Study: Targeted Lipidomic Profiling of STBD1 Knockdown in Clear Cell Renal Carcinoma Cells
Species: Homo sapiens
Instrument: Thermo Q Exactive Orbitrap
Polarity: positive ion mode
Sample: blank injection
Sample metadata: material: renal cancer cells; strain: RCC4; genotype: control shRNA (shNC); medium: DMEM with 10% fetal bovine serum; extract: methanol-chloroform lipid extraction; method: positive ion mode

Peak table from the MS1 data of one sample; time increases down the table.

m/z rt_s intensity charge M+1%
518.454 173 2.8e4 - -
793.628 173 2.8e4 - -
306.852 173 2.7e4 - -
949.691 173 2.5e4 2 107
406.255 173 2.3e4 - -
751.210 173 2.3e4 3 111
520.377 173 2.2e4 - -
226.900 173 2.1e4 - -
364.342 173 1.8e4 - -
362.303 174 4.0e5 1 23
457.473 174 4.0e5 1 30
211.169 174 3.3e5 1 13
406.293 174 2.8e5 1 26
227.212 174 2.5e5 1 13
501.499 174 1.4e5 1 32
210.185 174 1.4e5 1 21
222.183 174 1.0e5 1 15
237.149 174 9.7e4 - -
686.542 174 8.4e4 1 44
356.389 174 6.6e4 1 36
229.180 174 6.0e4 - -
368.316 174 5.6e4 - -
266.152 174 5.3e4 - -
624.463 174 4.4e4 3 80
422.266 174 3.6e4 - -
927.678 174 3.4e4 1 63
508.377 174 3.3e4 - -
658.486 174 3.1e4 - -
498.364 174 2.7e4 - -
601.942 174 2.6e4 - -
687.837 174 2.5e4 3 128
899.606 174 2.0e4 - -
244.871 174 2.0e4 - -
811.107 176 1.6e5 - -
284.295 176 6.7e4 - -
347.316 176 4.5e4 - -
832.618 176 4.3e4 2 82
610.123 176 3.7e4 - -
413.447 176 2.3e4 - -
642.515 177 7.0e4 1 42
499.483 177 2.6e4 - -
673.162 177 2.6e4 1 62
579.427 177 2.0e4 - -
920.616 177 1.8e4 2 109
610.457 177 1.8e4 - -
356.352 179 1.6e5 1 25
344.262 179 8.2e4 1 20
722.194 179 2.8e4 - -
928.180 179 2.2e4 2 98
340.358 181 5.4e4 1 27
905.665 181 3.6e4 2 81
428.410 181 3.0e4 - -
609.789 181 2.9e4 - -
272.222 181 2.3e4 - -
411.308 182 1.2e5 1 21
598.490 182 5.4e4 1 35
673.496 182 3.3e4 3 69
670.310 182 1.9e4 - -
466.330 184 2.2e5 1 23
510.393 184 1.0e5 1 27
876.590 184 4.0e4 1 51
653.283 184 3.3e4 - -
658.821 184 3.1e4 3 72
721.860 184 2.7e4 - -
707.393 184 2.6e4 - -
691.419 184 2.3e4 - -
722.529 184 2.1e4 - -
472.415 184 2.1e4 - -
488.313 184 1.8e4 - -
810.605 186 1.7e5 - -
812.110 186 3.3e4 - -
898.604 186 3.0e4 2 85
595.113 186 2.7e4 3 133
686.464 186 2.3e4 - -
862.642 186 2.0e4 - -
883.652 187 3.4e4 2 86
459.416 187 3.2e4 1 30
378.277 187 2.6e4 - -
979.214 187 2.2e4 2 60
298.274 187 2.2e4 - -
431.385 189 3.1e5 1 25
430.364 189 2.6e5 1 24
271.227 189 2.0e5 1 17
445.400 189 1.5e5 1 30
298.347 189 1.3e5 1 22
287.222 189 1.1e5 1 21
209.154 189 8.7e4 - -
270.243 189 8.5e4 - -
220.167 189 8.2e4 - -
643.811 189 4.6e4 3 79
554.463 189 4.4e4 1 35
707.185 189 3.9e4 3 76
340.321 189 3.1e4 - -
208.170 189 3.0e4 - -
615.129 189 2.9e4 - -
956.699 189 2.0e4 2 104
755.882 189 1.9e4 3 136
244.191 191 4.3e5 1 16
221.175 191 3.7e5 - -
266.173 191 3.6e5 1 15
